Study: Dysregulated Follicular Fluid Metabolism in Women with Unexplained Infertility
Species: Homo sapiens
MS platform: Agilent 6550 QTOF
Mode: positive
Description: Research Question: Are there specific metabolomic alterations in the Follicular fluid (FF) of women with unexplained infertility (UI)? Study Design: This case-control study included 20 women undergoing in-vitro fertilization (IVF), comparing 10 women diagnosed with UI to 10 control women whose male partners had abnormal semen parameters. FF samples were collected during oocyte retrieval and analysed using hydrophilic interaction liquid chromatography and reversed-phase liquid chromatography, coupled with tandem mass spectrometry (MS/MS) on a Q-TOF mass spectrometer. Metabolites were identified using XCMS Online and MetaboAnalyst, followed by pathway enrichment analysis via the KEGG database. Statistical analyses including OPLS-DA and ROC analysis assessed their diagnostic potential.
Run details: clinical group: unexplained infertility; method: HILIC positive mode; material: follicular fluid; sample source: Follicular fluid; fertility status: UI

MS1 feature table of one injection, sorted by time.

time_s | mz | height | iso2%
256 | 935.5929 | 1.4e4 | 31
256 | 839.6308 | 1.3e4 | 16
256 | 114.8919 | 8.9e3 | -
256 | 821.5859 | 8.1e3 | -
256 | 925.5631 | 6.6e3 | 63
256 | 865.6476 | 6.0e3 | -
256 | 933.5774 | 5.7e3 | -
256 | 907.5615 | 3.2e3 | -
256 | 909.5751 | 3.0e3 | -
256 | 844.5169 | 2.8e3 | -
256 | 685.3869 | 2.5e3 | -
256 | 270.7874 | 1.8e3 | -
260 | 767.5398 | 1.6e4 | -
260 | 729.5843 | 1.5e4 | -
260 | 252.9674 | 2.9e3 | -
260 | 717.5831 | 2.7e3 | -
260 | 621.3905 | 1.8e3 | -
264 | 112.8945 | 1.6e4 | -
264 | 825.4856 | 1.5e4 | -
264 | 280.8159 | 1.1e4 | -
264 | 727.5083 | 7.6e3 | -
264 | 532.6983 | 6.1e3 | -
264 | 689.5529 | 6.0e3 | -
264 | 815.4561 | 5.3e3 | -
264 | 817.4585 | 3.7e3 | -
264 | 676.5404 | 3.3e3 | -
264 | 682.4480 | 2.8e3 | -
264 | 522.6695 | 2.6e3 | -
264 | 776.5483 | 2.3e3 | -
264 | 872.5420 | 2.2e3 | -
264 | 497.2337 | 2.1e3 | -
264 | 692.5872 | 1.8e3 | -
264 | 541.2575 | 1.6e3 | -
267 | 713.4932 | 1.2e4 | -
267 | 518.2975 | 8.2e3 | -
267 | 282.8138 | 6.1e3 | -
267 | 448.7373 | 4.3e3 | -
267 | 450.7350 | 3.5e3 | -
267 | 702.6168 | 3.0e3 | -
267 | 870.5386 | 2.5e3 | -
267 | 618.6562 | 2.2e3 | -
267 | 616.6583 | 2.1e3 | -
267 | 536.6937 | 2.0e3 | -
267 | 364.7762 | 2.0e3 | -
267 | 860.5079 | 2.0e3 | -
267 | 944.4716 | 1.7e3 | -
267 | 693.4401 | 1.5e3 | -
267 | 196.8552 | 1.5e3 | -
271 | 542.7269 | 1.0e4 | -
271 | 292.8429 | 1.0e4 | -
271 | 458.7664 | 8.2e3 | -
271 | 285.0980 | 6.9e3 | -
271 | 544.7250 | 5.4e3 | -
271 | 457.0833 | 5.3e3 | -
271 | 208.8822 | 4.2e3 | -
271 | 626.6875 | 3.7e3 | -
271 | 460.7648 | 3.6e3 | -
271 | 124.9212 | 3.2e3 | -
271 | 374.8053 | 3.1e3 | -
271 | 710.6481 | 2.9e3 | -
271 | 616.3684 | 2.8e3 | -
271 | 794.6068 | 2.7e3 | -
271 | 700.6193 | 2.5e3 | -
271 | 954.4992 | 2.5e3 | -
271 | 868.5423 | 2.3e3 | -
271 | 878.5677 | 2.2e3 | -
271 | 880.5672 | 2.1e3 | -
271 | 541.0442 | 2.0e3 | -
271 | 952.5014 | 1.9e3 | -
271 | 541.2000 | 1.8e3 | -
271 | 964.5290 | 1.7e3 | -
275 | 606.2919 | 1.6e4 | -
275 | 588.3372 | 8.5e3 | -
275 | 608.3078 | 7.4e3 | -
275 | 586.3188 | 6.0e3 | -
275 | 570.3575 | 5.1e3 | -
275 | 464.2280 | 3.0e3 | -
275 | 962.5317 | 2.3e3 | -
275 | 712.6461 | 2.3e3 | -
275 | 112.0388 | 2.1e3 | -
275 | 628.6858 | 2.1e3 | -
275 | 336.1327 | 2.0e3 | -
278 | 548.3072 | 1.7e4 | 27
278 | 646.2825 | 1.3e4 | -
278 | 510.3496 | 9.6e3 | -
278 | 642.2516 | 9.4e3 | -
278 | 644.2660 | 9.1e3 | -
278 | 549.1327 | 4.8e3 | -
278 | 483.1224 | 4.3e3 | -
278 | 503.2487 | 4.2e3 | -
278 | 636.2530 | 3.7e3 | -
278 | 263.0505 | 1.5e3 | -
283 | 494.3210 | 1.8e4 | -
283 | 475.2181 | 1.7e4 | -
283 | 725.2017 | 1.7e4 | -
283 | 608.2230 | 1.4e4 | -
283 | 471.1226 | 1.4e4 | -
283 | 520.2765 | 1.0e4 | -
283 | 702.2125 | 9.6e3 | -
283 | 557.2304 | 8.0e3 | -
283 | 482.3201 | 7.5e3 | -
283 | 518.3171 | 6.8e3 | -
283 | 508.3710 | 6.7e3 | -
283 | 478.3243 | 6.7e3 | -
283 | 610.2205 | 6.7e3 | -
283 | 523.1537 | 5.8e3 | -
283 | 556.2749 | 4.2e3 | -
283 | 254.1590 | 3.8e3 | -
283 | 775.4238 | 1.8e3 | -
283 | 647.3236 | 1.7e3 | -
287 | 482.3553 | 1.4e4 | -
287 | 506.2606 | 1.3e4 | -
287 | 645.1889 | 1.2e4 | -
287 | 493.2536 | 1.2e4 | -
287 | 468.3063 | 1.1e4 | -
287 | 607.3315 | 8.5e3 | -
287 | 521.2488 | 8.4e3 | -
287 | 678.3697 | 7.0e3 | -
287 | 189.1323 | 6.9e3 | -
287 | 367.0758 | 6.1e3 | -
287 | 132.9031 | 5.2e3 | -
287 | 635.3289 | 4.6e3 | -
287 | 763.4209 | 3.8e3 | -
287 | 749.4094 | 3.7e3 | -
287 | 619.3324 | 3.3e3 | -
287 | 721.4147 | 3.2e3 | -
287 | 576.2912 | 3.1e3 | -
287 | 246.1684 | 3.1e3 | -
287 | 592.2940 | 2.9e3 | -
287 | 649.3426 | 2.7e3 | -
287 | 633.3491 | 2.7e3 | -
287 | 453.2046 | 2.6e3 | -
287 | 747.4301 | 2.6e3 | -
287 | 690.3703 | 2.4e3 | -
287 | 590.3070 | 2.4e3 | -
287 | 806.4646 | 2.4e3 | -
287 | 792.4492 | 2.3e3 | -
287 | 733.4122 | 2.1e3 | -
287 | 863.4976 | 2.0e3 | -
287 | 834.4608 | 1.9e3 | -
287 | 849.5327 | 1.7e3 | -
292 | 302.1940 | 1.3e4 | -
292 | 545.2316 | 1.2e4 | -
292 | 621.3504 | 6.6e3 | -
292 | 422.2193 | 6.5e3 | -
292 | 692.3840 | 5.3e3 | -
292 | 256.1514 | 4.7e3 | -
292 | 226.0822 | 4.2e3 | -
292 | 505.2557 | 3.5e3 | -
292 | 170.1189 | 3.4e3 | -
292 | 704.3875 | 2.8e3 | -
292 | 284.1464 | 2.8e3 | -
292 | 635.3597 | 2.4e3 | -
292 | 706.3954 | 2.2e3 | -
292 | 662.3775 | 2.1e3 | -
295 | 124.0380 | 1.6e4 | -
295 | 563.1839 | 1.5e4 | -
295 | 465.2795 | 8.4e3 | -
295 | 265.1526 | 5.9e3 | -
295 | 142.0482 | 5.8e3 | -
295 | 327.1882 | 5.7e3 | -
295 | 487.1181 | 5.2e3 | -
295 | 408.2605 | 5.1e3 | -
295 | 455.1285 | 4.7e3 | -
295 | 332.2265 | 4.4e3 | -
295 | 234.1432 | 3.7e3 | -
295 | 487.1520 | 3.3e3 | -
295 | 398.2247 | 2.5e3 | -
295 | 503.3289 | 2.5e3 | -
295 | 241.1040 | 2.4e3 | -
295 | 154.0958 | 2.1e3 | -
300 | 363.2193 | 1.4e4 | -
300 | 577.1633 | 1.4e4 | -
300 | 313.1498 | 9.0e3 | -
300 | 288.1999 | 8.1e3 | -
300 | 443.2140 | 7.6e3 | -
300 | 220.1274 | 7.1e3 | -
300 | 481.1691 | 6.3e3 | -
300 | 377.2361 | 6.2e3 | -
300 | 370.2313 | 5.7e3 | -
300 | 579.1765 | 5.5e3 | -
300 | 399.1021 | 3.9e3 | -
300 | 177.0533 | 3.7e3 | -
300 | 441.2685 | 3.5e3 | -
300 | 172.0546 | 3.2e3 | -
300 | 555.3511 | 2.5e3 | -
300 | 396.2514 | 2.1e3 | -
305 | 236.1483 | 1.4e4 | -
305 | 287.1944 | 1.2e4 | -
305 | 232.1525 | 8.3e3 | -
305 | 277.0658 | 8.0e3 | -
305 | 190.1417 | 5.7e3 | -
305 | 484.3105 | 5.1e3 | -
305 | 469.1070 | 4.7e3 | -
305 | 102.0538 | 3.6e3 | -
305 | 395.2476 | 3.5e3 | -
305 | 509.3150 | 3.2e3 | -
305 | 591.3717 | 2.7e3 | -
305 | 548.3547 | 2.3e3 | -
305 | 354.2333 | 2.3e3 | -
305 | 138.1007 | 2.1e3 | -
305 | 411.2727 | 1.8e3 | -
305 | 561.3674 | 1.6e3 | -
305 | 415.2760 | 1.6e3 | -
309 | 337.2058 | 7.2e3 | -
309 | 429.2556 | 6.2e3 | -
309 | 137.0581 | 5.0e3 | -
309 | 353.2251 | 3.0e3 | -
313 | 351.2196 | 9.8e3 | -
313 | 267.1095 | 2.6e3 | -
317 | 561.1687 | 1.6e4 | -
317 | 540.2398 | 1.0e4 | -
317 | 219.0998 | 7.8e3 | -
317 | 429.1122 | 6.7e3 | -
317 | 413.2700 | 4.8e3 | -
317 | 506.3433 | 4.7e3 | -
321 | 458.2969 | 1.2e4 | -
321 | 636.4144 | 9.7e3 | -
321 | 707.4507 | 6.1e3 | -
321 | 494.3399 | 5.8e3 | -
321 | 650.4298 | 3.9e3 | -
321 | 544.3779 | 3.6e3 | -
321 | 722.4836 | 3.1e3 | -
321 | 649.4233 | 2.9e3 | -
321 | 549.3835 | 2.6e3 | -
321 | 607.3909 | 2.5e3 | -
327 | 461.2245 | 1.8e4 | -
327 | 654.4288 | 1.7e4 | -
327 | 569.2159 | 1.4e4 | -
327 | 551.3642 | 1.4e4 | -
327 | 697.4696 | 1.3e4 | -
327 | 394.2451 | 1.3e4 | -
327 | 304.2811 | 1.3e4 | -
327 | 200.1852 | 1.3e4 | -
327 | 375.3157 | 1.2e4 | -
327 | 638.4309 | 1.2e4 | -
327 | 565.3787 | 1.1e4 | -
327 | 261.2376 | 1.0e4 | -
327 | 271.2219 | 1.0e4 | -
327 | 622.4009 | 9.9e3 | -
327 | 332.2739 | 9.8e3 | -
327 | 385.2987 | 7.4e3 | -
327 | 328.2790 | 7.1e3 | -
327 | 567.3888 | 7.0e3 | -
327 | 579.3598 | 6.9e3 | -
327 | 607.1717 | 6.3e3 | -
327 | 752.5071 | 6.1e3 | -
327 | 552.3602 | 6.1e3 | -
327 | 679.4544 | 6.0e3 | -
327 | 130.0849 | 5.9e3 | -
327 | 318.2952 | 5.5e3 | -
327 | 529.3333 | 5.3e3 | -
327 | 615.4169 | 5.2e3 | -
327 | 213.1692 | 5.1e3 | -
327 | 399.3146 | 5.0e3 | -
327 | 285.2373 | 4.9e3 | -
327 | 686.4520 | 4.8e3 | -
327 | 668.4423 | 4.8e3 | -
327 | 598.4173 | 4.8e3 | -
327 | 572.3751 | 4.7e3 | -
327 | 342.2565 | 4.7e3 | -
327 | 501.3392 | 4.3e3 | -
327 | 585.4089 | 4.3e3 | -
327 | 371.3209 | 4.2e3 | -
327 | 437.2398 | 4.0e3 | -
327 | 442.3563 | 3.8e3 | -
327 | 556.4304 | 3.6e3 | -
327 | 306.1538 | 3.3e3 | -
327 | 284.2064 | 3.3e3 | -
330 | 626.4324 | 1.6e4 | -
330 | 314.2637 | 1.6e4 | -
330 | 243.2271 | 1.5e4 | -
330 | 624.4165 | 1.5e4 | -
330 | 581.3759 | 1.4e4 | -
330 | 553.3795 | 1.4e4 | -
330 | 437.2872 | 1.2e4 | -
330 | 508.3232 | 1.2e4 | -
330 | 711.4510 | 1.2e4 | -
330 | 555.3938 | 1.1e4 | -
330 | 480.3277 | 1.1e4 | -
330 | 695.4544 | 1.0e4 | -
330 | 754.4928 | 9.6e3 | -
330 | 453.3146 | 9.2e3 | -
330 | 510.3379 | 9.0e3 | -
330 | 709.4690 | 8.7e3 | -
330 | 595.3938 | 8.6e3 | -
330 | 597.3717 | 8.5e3 | -
330 | 652.4142 | 8.3e3 | -
330 | 467.2976 | 7.9e3 | -
330 | 540.3547 | 7.7e3 | -
330 | 725.4677 | 7.4e3 | -
330 | 740.5099 | 7.4e3 | -
330 | 667.4561 | 7.0e3 | -
330 | 666.4325 | 6.8e3 | -
330 | 768.5064 | 6.7e3 | -
330 | 738.4937 | 6.1e3 | -
330 | 147.1590 | 6.0e3 | -
330 | 446.3521 | 5.9e3 | -
330 | 481.3192 | 5.6e3 | -
330 | 627.4484 | 5.6e3 | -
330 | 383.2343 | 5.5e3 | -
330 | 610.4028 | 5.1e3 | -
330 | 252.1614 | 4.9e3 | -
330 | 653.4384 | 4.4e3 | -
330 | 351.1746 | 4.2e3 | -
330 | 214.2007 | 4.1e3 | -
330 | 130.1324 | 3.9e3 | -
330 | 710.4825 | 3.9e3 | -
330 | 356.2731 | 3.7e3 | -
330 | 456.3325 | 3.7e3 | -
330 | 737.4753 | 3.7e3 | -
330 | 809.5342 | 3.4e3 | -
330 | 664.4542 | 2.8e3 | -
330 | 327.2491 | 2.4e3 | -
334 | 415.0968 | 1.8e4 | -
334 | 468.3297 | 1.0e4 | -
334 | 183.0898 | 9.8e3 | -
334 | 451.3014 | 8.6e3 | -
334 | 577.3770 | 8.5e3 | -
334 | 539.3647 | 7.1e3 | -
334 | 665.4419 | 6.6e3 | -
334 | 693.4424 | 6.1e3 | -
334 | 532.3245 | 5.5e3 | -
334 | 664.4038 | 4.9e3 | -
334 | 736.4804 | 4.5e3 | -
334 | 411.3139 | 4.4e3 | -
334 | 650.4171 | 3.7e3 | -
334 | 589.3777 | 3.5e3 | -
334 | 721.4669 | 3.5e3 | -
334 | 533.3401 | 3.0e3 | -
337 | 158.0947 | 1.8e4 | -
337 | 406.2427 | 1.7e4 | -
337 | 283.2200 | 1.6e4 | -
337 | 605.3744 | 1.4e4 | -
337 | 534.3381 | 1.3e4 | -
337 | 354.2562 | 1.3e4 | -
337 | 648.4148 | 1.2e4 | -
337 | 719.4514 | 1.1e4 | -
337 | 676.4099 | 1.0e4 | -
337 | 646.3991 | 9.1e3 | -
337 | 762.4925 | 8.1e3 | 35
337 | 575.3620 | 7.8e3 | -
337 | 603.3583 | 7.4e3 | -
337 | 790.4883 | 6.8e3 | -
337 | 833.5297 | 6.3e3 | -
337 | 265.0491 | 5.1e3 | -
337 | 368.2709 | 4.8e3 | -
337 | 777.4781 | 4.7e3 | -
337 | 734.4384 | 4.7e3 | -
341 | 244.0769 | 1.7e4 | -
341 | 176.0092 | 1.6e4 | -
341 | 116.0456 | 1.1e4 | -
341 | 202.1418 | 9.4e3 | -
341 | 847.5160 | 5.5e3 | -
341 | 518.3197 | 3.9e3 | -
341 | 383.3201 | 2.5e3 | -
346 | 553.1802 | 1.8e4 | -
346 | 471.1433 | 1.6e4 | -
346 | 413.0808 | 1.4e4 | -
346 | 246.0928 | 1.2e4 | -
346 | 852.5040 | 6.7e3 | -
346 | 437.1896 | 6.4e3 | -
346 | 487.1167 | 5.3e3 | -
349 | 677.4407 | 1.7e4 | -
349 | 326.2616 | 1.6e4 | -
349 | 505.2724 | 1.4e4 | -
349 | 492.3259 | 1.3e4 | -
349 | 369.3033 | 1.3e4 | -
349 | 606.4012 | 1.3e4 | -
349 | 240.1790 | 1.2e4 | -
349 | 481.1023 | 1.2e4 | -
349 | 397.2967 | 1.1e4 | -
349 | 298.2669 | 1.1e4 | -
349 | 255.2251 | 1.0e4 | -
349 | 264.1534 | 9.9e3 | -
349 | 319.0978 | 9.9e3 | -
349 | 315.2227 | 9.2e3 | -
349 | 311.2145 | 8.4e3 | -
349 | 319.1298 | 8.1e3 | -
349 | 391.1005 | 7.2e3 | -
349 | 268.1730 | 6.6e3 | -
349 | 689.4394 | 5.7e3 | -
349 | 620.4216 | 5.7e3 | -
349 | 890.5546 | 5.5e3 | -
349 | 429.0536 | 5.4e3 | -
349 | 562.3334 | 5.1e3 | -
349 | 685.4332 | 4.3e3 | -
349 | 620.3650 | 3.7e3 | -
353 | 234.0749 | 1.7e4 | -
353 | 347.3215 | 1.6e4 | -
353 | 479.1700 | 1.6e4 | -
353 | 726.4954 | 1.5e4 | -
353 | 698.4979 | 1.1e4 | -
353 | 390.3630 | 1.1e4 | -
353 | 233.2429 | 1.1e4 | -
353 | 594.4027 | 8.7e3 | -
353 | 523.3618 | 8.5e3 | -
353 | 286.2690 | 7.8e3 | -
353 | 346.1436 | 7.7e3 | -
353 | 357.3053 | 7.6e3 | -
